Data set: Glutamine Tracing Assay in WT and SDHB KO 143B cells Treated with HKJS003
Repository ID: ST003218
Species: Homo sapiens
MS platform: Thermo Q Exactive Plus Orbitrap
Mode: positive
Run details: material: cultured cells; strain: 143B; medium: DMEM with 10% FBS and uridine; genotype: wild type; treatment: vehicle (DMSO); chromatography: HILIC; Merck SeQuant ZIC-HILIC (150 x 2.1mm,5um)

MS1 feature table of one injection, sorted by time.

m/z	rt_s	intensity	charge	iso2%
620.192	517	2.9e5	-	-
332.068	517	2.2e5	-	-
642.175	517	1.9e5	-	-
108.084	517	1.4e5	-	-
128.107	517	1.3e5	-	-
175.071	517	1.1e5	-	-
183.078	517	9.1e4	-	-
626.206	517	8.5e4	-	-
126.055	517	7.2e4	-	-
157.097	517	6.7e4	-	-
181.044	517	6.6e4	-	-
399.250	517	6.6e4	-	-
334.079	518	3.6e5	-	-
100.022	518	3.2e5	-	-
136.051	518	3.2e5	-	-
101.060	518	3.1e5	-	-
615.175	518	1.9e5	-	-
519.180	518	1.7e5	-	-
616.174	518	1.7e5	-	-
164.120	518	1.3e5	-	-
209.154	518	8.7e4	-	-
255.195	518	8.4e4	-	-
109.081	518	8.4e4	-	-
101.116	518	8.3e4	-	-
211.200	518	7.4e4	-	-
144.102	518	7.4e4	-	-
77.022	518	7.3e4	-	-
358.069	518	6.7e4	-	-
352.062	519	3.6e5	1	-
146.981	519	3.6e5	-	-
162.022	519	2.9e5	-	-
233.059	519	2.8e5	-	-
112.087	519	2.5e5	-	-
93.045	519	1.9e5	-	-
76.022	519	1.9e5	-	-
238.076	519	1.7e5	-	-
252.108	519	1.2e5	-	-
107.061	519	1.1e5	-	-
232.051	519	1.1e5	-	-
131.086	519	1.1e5	-	-
76.076	519	1.1e5	-	-
83.050	519	8.7e4	-	-
206.191	519	8.2e4	-	-
111.069	519	8.0e4	-	-
279.093	519	6.6e4	-	-
83.086	519	5.9e4	-	-
88.040	521	2.9e5	-	-
333.177	521	2.7e5	-	-
242.077	521	2.4e5	-	-
137.071	521	2.2e5	-	-
179.126	521	1.7e5	-	-
349.057	521	9.0e4	-	-
153.093	521	8.7e4	-	-
85.029	522	1.8e5	-	-
194.085	522	1.8e5	-	-
269.211	522	1.2e5	-	-
212.090	522	1.1e5	-	-
190.108	522	9.9e4	-	-
198.038	522	9.7e4	-	-
170.096	522	9.3e4	-	-
123.081	522	9.0e4	-	-
403.133	524	2.7e5	-	-
136.076	524	2.6e5	-	-
298.097	524	2.4e5	-	-
105.065	524	2.3e5	-	-
82.052	524	2.0e5	-	-
518.156	524	1.9e5	-	-
175.090	524	1.8e5	-	-
760.219	524	1.3e5	-	-
122.072	524	1.2e5	-	-
116.127	524	8.1e4	-	-
513.140	525	3.3e5	-	-
340.028	525	2.5e5	-	-
172.080	525	2.2e5	-	-
122.085	525	2.0e5	-	-
121.088	525	2.0e5	-	-
491.157	525	2.0e5	-	-
118.123	525	1.5e5	-	-
173.165	525	1.2e5	-	-
129.085	525	1.2e5	-	-
75.094	525	1.1e5	-	-
79.042	525	1.1e5	-	-
421.111	527	3.7e5	-	-
113.071	527	3.0e5	-	-
263.050	527	1.8e5	-	-
185.165	527	1.4e5	-	-
136.022	527	1.1e5	-	-
264.048	528	2.6e5	-	-
119.085	528	7.4e4	-	-
405.095	529	2.6e5	-	-
284.033	529	2.5e5	-	-
156.042	529	2.1e5	-	-
263.055	529	2.0e5	-	-
146.081	529	1.9e5	-	-
443.135	529	9.4e4	-	-
339.108	531	3.7e5	-	-
345.106	531	1.5e5	-	-
71.073	531	1.1e5	-	-
166.026	532	3.7e5	-	-
469.657	532	2.7e5	-	-
136.077	532	2.2e5	-	-
395.599	532	2.0e5	-	-
165.068	532	1.1e5	-	-
307.576	532	8.8e4	-	-
80.973	532	7.9e4	-	-
733.271	534	3.4e5	-	-
70.066	534	3.2e5	-	-
480.652	534	2.4e5	-	-
91.784	534	2.1e5	-	-
449.088	534	1.9e5	-	-
75.058	534	1.3e5	-	-
561.195	534	1.2e5	-	-
592.162	535	2.9e5	-	-
286.591	535	2.6e5	-	-
304.187	535	2.4e5	-	-
138.058	535	2.1e5	-	-
135.042	535	1.8e5	-	-
134.045	535	1.7e5	-	-
91.071	535	7.2e4	-	-
578.227	536	3.5e5	-	-
139.055	536	1.6e5	-	-
133.105	536	8.5e4	-	-
183.994	538	2.5e5	-	-
265.080	539	2.0e5	-	-
138.055	539	1.7e5	-	-
129.139	539	1.4e5	-	-
228.037	539	1.2e5	-	-
166.087	541	2.9e5	-	-
111.044	541	5.8e4	-	-
417.091	542	1.1e5	-	-
166.064	542	1.1e5	-	-
263.050	542	1.0e5	-	-
167.082	542	4.9e4	-	-
813.136	544	9.4e4	-	-
166.117	544	4.9e4	-	-
234.025	545	1.5e5	-	-
216.014	545	1.3e5	-	-
340.028	545	1.2e5	-	-
399.250	545	5.5e4	-	-
156.080	545	4.9e4	-	-
150.078	545	4.3e4	-	-
791.155	546	3.7e5	1	27
588.076	546	1.1e5	-	-
97.041	546	7.4e4	-	-
526.432	546	5.9e4	-	-
616.046	548	1.5e5	-	-
423.079	548	1.4e5	-	-
213.040	548	1.3e5	-	-
112.051	548	8.2e4	-	-
119.086	548	7.4e4	-	-
214.099	548	6.5e4	-	-
394.353	548	6.0e4	-	-
123.117	548	5.6e4	-	-
169.063	549	2.4e5	-	-
289.144	549	1.8e5	-	-
127.052	549	1.7e5	-	-
819.125	549	1.4e5	1	-
97.029	549	1.4e5	-	-
387.153	549	1.2e5	-	-
809.012	549	1.1e5	-	-
256.144	549	7.0e4	-	-
99.058	549	6.5e4	-	-
257.153	549	5.8e4	-	-
149.096	549	5.6e4	-	-
132.077	551	3.2e5	-	-
187.079	551	2.2e5	-	-
407.166	551	1.9e5	-	-
408.163	551	1.9e5	-	-
98.061	551	1.7e5	-	-
97.042	551	1.6e5	-	-
141.059	551	1.5e5	-	-
250.130	551	1.4e5	-	-
251.127	551	1.3e5	-	-
131.086	551	1.1e5	-	-
184.108	551	1.0e5	-	-
127.039	551	1.0e5	-	-
109.029	551	8.2e4	-	-
290.020	551	7.3e4	-	-
113.048	551	7.2e4	-	-
646.044	551	5.7e4	-	-
74.102	551	5.5e4	-	-
170.058	551	5.2e4	-	-
172.147	551	5.1e4	-	-
178.087	551	3.7e4	-	-
126.055	552	3.0e5	-	-
325.056	552	1.7e5	-	-
757.089	552	1.1e5	-	-
324.059	552	9.4e4	-	-
450.067	552	8.8e4	-	-
83.050	552	4.1e4	-	-
158.151	552	4.0e4	-	-
221.074	552	4.0e4	-	-
120.091	552	3.8e4	-	-
616.152	554	1.6e5	-	-
74.095	554	1.5e5	-	-
130.154	554	8.6e4	-	-
137.108	554	6.5e4	-	-
155.107	554	4.8e4	-	-
159.100	554	4.3e4	-	-
222.116	555	9.3e4	-	-
